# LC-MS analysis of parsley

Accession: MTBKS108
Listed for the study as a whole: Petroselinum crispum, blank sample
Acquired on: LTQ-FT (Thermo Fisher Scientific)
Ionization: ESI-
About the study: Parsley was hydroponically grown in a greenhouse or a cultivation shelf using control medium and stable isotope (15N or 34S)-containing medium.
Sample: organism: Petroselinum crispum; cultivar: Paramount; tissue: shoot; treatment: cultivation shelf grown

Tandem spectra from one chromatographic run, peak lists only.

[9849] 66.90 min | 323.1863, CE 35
peak 171.0728 / 24
peak 209.2236 / 18
peak 235.2175 / 10
peak 237.1702 / 6
peak 243.1425 / 4
peak 253.2248 / 22
peak 261.3141 / 6
peak 265.1497 / 13
peak 277.1462 / 5
peak 279.2438 / 7
peak 287.2380 / 7
peak 305.2665 / 100

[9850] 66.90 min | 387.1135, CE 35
peak 341.1142 / 100
peak 343.2240 / 3
peak 359.1490 / 3
peak 369.4019 / 9
peak 371.4341 / 4

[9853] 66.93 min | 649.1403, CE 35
peak 416.2673 / 3
peak 605.3186 / 100

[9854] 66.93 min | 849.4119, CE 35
peak 369.3287 / 14
peak 516.4321 / 48
peak 517.2849 / 19
peak 541.5214 / 21
peak 553.0098 / 21
peak 561.4285 / 22
peak 593.5405 / 52
peak 624.2422 / 67
peak 630.7082 / 72
peak 681.8598 / 14
peak 755.0938 / 39
peak 767.5649 / 52
peak 772.2647 / 22
peak 774.4184 / 13
peak 777.1073 / 100
peak 803.5563 / 17
peak 808.9653 / 21
peak 817.5515 / 16
peak 818.3400 / 47
peak 826.9662 / 9
peak 831.3824 / 41

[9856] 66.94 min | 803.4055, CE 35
peak 397.3464 / 5
peak 591.1982 / 4
peak 609.2287 / 5
peak 759.4780 / 5
peak 771.3599 / 3
peak 785.5669 / 100

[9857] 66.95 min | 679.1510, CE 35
peak 635.2732 / 100
peak 646.7196 / 3
peak 648.6841 / 4

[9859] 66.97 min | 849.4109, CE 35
peak 380.3802 / 31
peak 415.2986 / 52
peak 471.3196 / 14
peak 513.0173 / 35
peak 519.2823 / 32
peak 587.3242 / 15
peak 602.3276 / 10
peak 651.6545 / 8
peak 657.0243 / 20
peak 680.6487 / 28
peak 685.2198 / 8
peak 735.5762 / 11
peak 756.7687 / 6
peak 759.1679 / 20
peak 761.4354 / 39
peak 773.2983 / 8
peak 786.9066 / 100
peak 788.2819 / 29
peak 790.9335 / 18
peak 799.6437 / 40
peak 801.0958 / 12
peak 803.2449 / 44
peak 805.2895 / 46
peak 815.3845 / 14
peak 830.9092 / 27

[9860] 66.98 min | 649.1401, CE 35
peak 435.2615 / 4
peak 465.4455 / 5
peak 569.5829 / 3
peak 604.0094 / 5
peak 604.9266 / 9
peak 606.3074 / 100
peak 608.2842 / 5
peak 612.0471 / 3
peak 631.3815 / 6

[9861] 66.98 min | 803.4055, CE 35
peak 397.1237 / 3
peak 591.3085 / 6
peak 609.3936 / 5
peak 610.1883 / 3
peak 757.0704 / 5
peak 757.9913 / 3
peak 759.4796 / 4
peak 785.5356 / 100
peak 793.7698 / 5

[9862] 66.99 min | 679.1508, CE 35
peak 595.4896 / 3
peak 633.7709 / 4
peak 635.2120 / 100
peak 660.7563 / 6

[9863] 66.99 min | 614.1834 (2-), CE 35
peak 277.5464 / 16
peak 279.5031 / 17
peak 317.1353 / 32
peak 400.1949 / 11
peak 413.3693 / 10
peak 415.7838 / 10
peak 422.0872 / 10
peak 438.3680 / 13
peak 446.4867 / 11
peak 470.9556 / 11
peak 490.3751 / 12
peak 492.6261 / 12
peak 528.4186 / 11
peak 533.0879 / 30
peak 539.9367 / 14
peak 541.3592 / 14
peak 551.2584 / 14
peak 552.4534 / 39
peak 553.4234 / 45
peak 567.1129 / 12
peak 568.3357 / 9
peak 569.5479 / 54
peak 570.4642 / 22
peak 578.2298 / 10
peak 581.5375 / 22
peak 593.2073 / 8
peak 595.0578 / 40
peak 596.2993 / 100

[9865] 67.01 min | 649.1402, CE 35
peak 465.2399 / 5
peak 504.6036 / 3
peak 505.5301 / 4
peak 527.3672 / 7
peak 589.4922 / 5
peak 592.2220 / 3
peak 603.8246 / 3
peak 604.6363 / 3
peak 606.2365 / 100
peak 632.5652 / 7

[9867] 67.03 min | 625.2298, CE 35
peak 580.7809 / 15
peak 581.4044 / 100

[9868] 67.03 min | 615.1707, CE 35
peak 296.2775 / 11
peak 301.3020 / 9
peak 305.2085 / 10
peak 311.9923 / 9
peak 313.0034 / 11
peak 315.2534 / 8
peak 325.2383 / 15
peak 349.0706 / 10
peak 381.2345 / 22
peak 425.3765 / 20
peak 427.3522 / 95
peak 451.1039 / 37
peak 463.6633 / 9
peak 464.3846 / 17
peak 469.1132 / 100
peak 471.2715 / 61
peak 492.2928 / 11
peak 509.5091 / 14
peak 513.0742 / 49
peak 530.8205 / 11
peak 547.4921 / 9
peak 553.1376 / 12
peak 571.3408 / 45
peak 572.2476 / 8
peak 583.1702 / 18
peak 593.9456 / 14
peak 596.1788 / 52
peak 597.4183 / 43

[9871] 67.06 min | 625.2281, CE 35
peak 579.5477 / 3
peak 581.3284 / 100

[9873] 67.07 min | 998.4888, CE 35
peak 306.1069 / 100
peak 603.4262 / 19
peak 729.4167 / 15
peak 742.5189 / 60
peak 750.0540 / 18
peak 926.2852 / 10
peak 936.7880 / 6
peak 952.2031 / 5
peak 967.2325 / 6
peak 980.3291 / 49

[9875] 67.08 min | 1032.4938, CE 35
peak 306.3137 / 18
peak 348.2415 / 6
peak 514.3655 / 9
peak 635.5002 / 5
peak 701.2939 / 17
peak 702.3818 / 4
peak 723.3383 / 8
peak 817.2773 / 6
peak 841.6731 / 6
peak 904.1421 / 16
peak 906.2552 / 11
peak 952.4088 / 6
peak 957.3557 / 5
peak 958.2632 / 6
peak 970.3162 / 42
peak 988.3993 / 5
peak 996.2562 / 20
peak 1000.2931 / 5
peak 1012.0276 / 7
peak 1014.3754 / 100
peak 1015.0259 / 5

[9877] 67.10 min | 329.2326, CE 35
peak 169.1817 / 7
peak 171.0289 / 77
peak 185.1883 / 4
peak 199.2062 / 12
peak 201.1833 / 72
peak 211.0875 / 17
peak 213.1014 / 8
peak 229.1916 / 7
peak 231.2765 / 3
peak 267.1258 / 4
peak 275.2101 / 36
peak 285.1651 / 5
peak 293.2679 / 45
peak 309.0911 / 5
peak 310.7621 / 6
peak 311.3823 / 100

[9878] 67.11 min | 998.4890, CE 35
peak 306.1399 / 41
peak 589.3530 / 11
peak 704.7269 / 23
peak 725.7849 / 13
peak 728.5987 / 13
peak 886.2097 / 16
peak 912.5170 / 10
peak 924.5880 / 3
peak 936.5281 / 17
peak 954.3359 / 32
peak 964.1990 / 50
peak 966.6583 / 10
peak 980.0044 / 100
peak 980.6830 / 6
peak 983.3130 / 15

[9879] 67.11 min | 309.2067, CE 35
peak 171.0968 / 28
peak 229.0651 / 3
peak 237.1629 / 6
peak 251.2049 / 17
peak 265.3195 / 5
peak 291.2980 / 100

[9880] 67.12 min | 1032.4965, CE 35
peak 306.1862 / 50
peak 348.0811 / 7
peak 374.1298 / 15
peak 715.1979 / 5
peak 723.6121 / 6
peak 759.4680 / 4
peak 817.5653 / 6
peak 841.2734 / 9
peak 867.4038 / 7
peak 903.5115 / 27
peak 935.6676 / 12
peak 939.2155 / 7
peak 942.7673 / 25
peak 952.6896 / 3
peak 957.4158 / 12
peak 970.3380 / 24
peak 996.4619 / 13
peak 997.1584 / 17
peak 1014.3538 / 100

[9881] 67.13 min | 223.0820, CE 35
peak 163.0244 / 100
peak 177.0285 / 5
peak 179.1242 / 6
peak 205.1014 / 4

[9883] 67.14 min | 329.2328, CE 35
peak 169.1122 / 3
peak 171.1152 / 100
peak 181.0420 / 5
peak 201.1342 / 85
peak 211.2223 / 11
peak 229.1779 / 4
peak 275.3087 / 52
peak 293.3252 / 46
peak 309.2776 / 5
peak 311.3215 / 86

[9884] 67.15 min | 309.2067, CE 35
peak 171.1064 / 26
peak 233.1203 / 6
peak 237.1017 / 3
peak 251.1424 / 19
peak 265.1829 / 4
peak 291.2875 / 100

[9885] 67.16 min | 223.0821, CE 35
peak 163.0117 / 100
peak 179.1751 / 10
peak 181.1808 / 4
peak 205.1932 / 4

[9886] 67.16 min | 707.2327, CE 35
peak 217.1027 / 5
peak 427.4457 / 7
peak 453.1116 / 6
peak 471.2437 / 100
peak 495.1595 / 16
peak 513.0482 / 6
peak 525.3760 / 4
peak 539.1070 / 53
peak 543.3471 / 4
peak 603.6956 / 4
peak 618.1158 / 3
peak 648.7085 / 5
peak 663.2410 / 23
peak 664.5206 / 4
peak 689.4285 / 4

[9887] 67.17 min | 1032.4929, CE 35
peak 306.3698 / 7
peak 307.2823 / 20
peak 459.2228 / 16
peak 493.4086 / 12
peak 621.1091 / 14
peak 646.5045 / 6
peak 715.2316 / 6
peak 723.5155 / 25
peak 904.7097 / 13
peak 953.7495 / 4
peak 958.4006 / 8
peak 970.6079 / 19
peak 971.6951 / 21
peak 980.9387 / 17
peak 991.4456 / 9
peak 995.1333 / 34
peak 1014.2920 / 26
peak 1015.5415 / 100

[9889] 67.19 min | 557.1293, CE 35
peak 349.1794 / 4
peak 469.1879 / 4
peak 471.2280 / 5
peak 512.6704 / 5
peak 513.3070 / 100
peak 539.2650 / 3

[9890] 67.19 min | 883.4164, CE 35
peak 436.5364 / 17
peak 513.0709 / 20
peak 579.4846 / 9
peak 582.5129 / 21
peak 605.2840 / 63
peak 657.0788 / 7
peak 736.2731 / 13
peak 767.5562 / 14
peak 795.8162 / 9
peak 813.4717 / 7
peak 815.5786 / 30
peak 836.8126 / 100
peak 839.4109 / 29
peak 863.9017 / 21
peak 865.2303 / 80

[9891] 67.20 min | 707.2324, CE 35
peak 307.1754 / 5
peak 313.1903 / 6
peak 427.2535 / 10
peak 455.9669 / 3
peak 471.2277 / 100
peak 479.3981 / 4
peak 495.2103 / 15
peak 524.2991 / 5
peak 539.0110 / 90
peak 543.1691 / 3
peak 603.2149 / 4
peak 644.3815 / 5
peak 660.6511 / 3
peak 662.4699 / 5
peak 663.2211 / 32
peak 669.6951 / 4
peak 674.9642 / 5
peak 679.6559 / 6
